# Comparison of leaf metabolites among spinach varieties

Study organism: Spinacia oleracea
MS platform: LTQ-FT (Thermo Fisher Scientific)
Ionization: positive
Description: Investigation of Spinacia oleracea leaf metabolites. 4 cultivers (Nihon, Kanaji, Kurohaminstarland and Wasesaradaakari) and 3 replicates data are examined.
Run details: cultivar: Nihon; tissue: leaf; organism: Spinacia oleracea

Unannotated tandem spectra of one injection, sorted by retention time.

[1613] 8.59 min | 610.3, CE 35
strong (>30%): 397.2 398.3 448.2 449.2
medium (5-30%): 195.1 196.2 236.2 365.2 366.3 368.2 369.2 436.2 437.1 577.8 578.4
weak (<5%): 237.2 337.2 561.2 592.2 593.2

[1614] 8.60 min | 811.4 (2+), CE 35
strong (>30%): 680.2 736.8
medium (5-30%): 666.5 680.9 722.9 727.8 737.4 788.5 793.6 1066.4 1164.6 1165.5 1166.5 1222.5 1223.6
weak (<5%): 994.4 995.5 1065.5

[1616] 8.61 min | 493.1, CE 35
strong (>30%): 317.0 402.8 475.0
medium (5-30%): 150.1 151.4 294.3 301.3 313.5 330.3 331.2 338.3 349.0 358.7 395.1 404.2 411.1 416.6 421.2 431.1 447.9 452.1 477.0 485.0
weak (<5%): 210.4 271.1 319.0 329.7 341.0

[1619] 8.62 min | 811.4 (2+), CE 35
strong (>30%): 680.3 736.8 737.5
medium (5-30%): 666.2 722.8 728.0 788.5 793.5 1065.4 1066.5 1164.5 1165.5 1166.6 1222.6
weak (<5%): 681.5 723.5 794.1 1221.6

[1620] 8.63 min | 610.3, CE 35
strong (>30%): 397.2 398.2 448.2 449.2 578.3
medium (5-30%): 195.0 196.2 236.2 365.3 366.2 368.2 369.3 436.2 437.2
weak (<5%): 174.1 592.3

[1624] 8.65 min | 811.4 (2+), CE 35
strong (>30%): 680.4 736.9
medium (5-30%): 666.1 722.8 788.5 793.5 1066.5 1164.6 1165.5 1222.6
weak (<5%): 666.9 723.6 727.8 728.5 737.9 1065.4 1166.5 1221.6

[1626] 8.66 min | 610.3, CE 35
strong (>30%): 397.2 398.3 448.2 449.3 578.2
medium (5-30%): 195.2 196.1 236.2 365.2 366.3 368.2 369.3 435.8 437.2
weak (<5%): 237.2 337.3 436.5 577.1 593.2

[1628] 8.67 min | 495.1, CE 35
strong (>30%): 303.2 315.0 318.9 361.2 407.0 446.5 476.3 477.1
medium (5-30%): 201.2 228.3 271.1 272.9 277.0 297.1 314.2 317.0 329.0 333.0 337.1 346.1 349.1 367.2 391.8 393.1 397.2 449.3 459.1
weak (<5%): 245.2

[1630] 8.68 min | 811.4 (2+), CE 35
strong (>30%): 680.2 736.7
medium (5-30%): 666.2 681.0 722.9 727.6 737.5 788.5 793.6 1066.6 1164.5 1165.5 1166.6 1222.5
weak (<5%): 666.9 728.5 995.4 1065.5 1221.8

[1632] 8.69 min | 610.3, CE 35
strong (>30%): 397.2 398.2 448.2 449.1 578.3
medium (5-30%): 195.1 196.1 236.2 365.2 366.2 368.3 369.3 436.4 437.2
weak (<5%): 237.2 577.3 592.2 593.3

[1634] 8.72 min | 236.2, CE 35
strong (>30%): 86.3
medium (5-30%): 87.3 166.2

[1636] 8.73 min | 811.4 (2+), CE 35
strong (>30%): 680.5 736.6
medium (5-30%): 666.1 679.8 722.6 737.4 788.1 793.6 1065.4 1164.5 1165.4 1221.5 1222.6
weak (<5%): 308.2 666.9 727.7 789.0 801.7 1066.4 1166.5
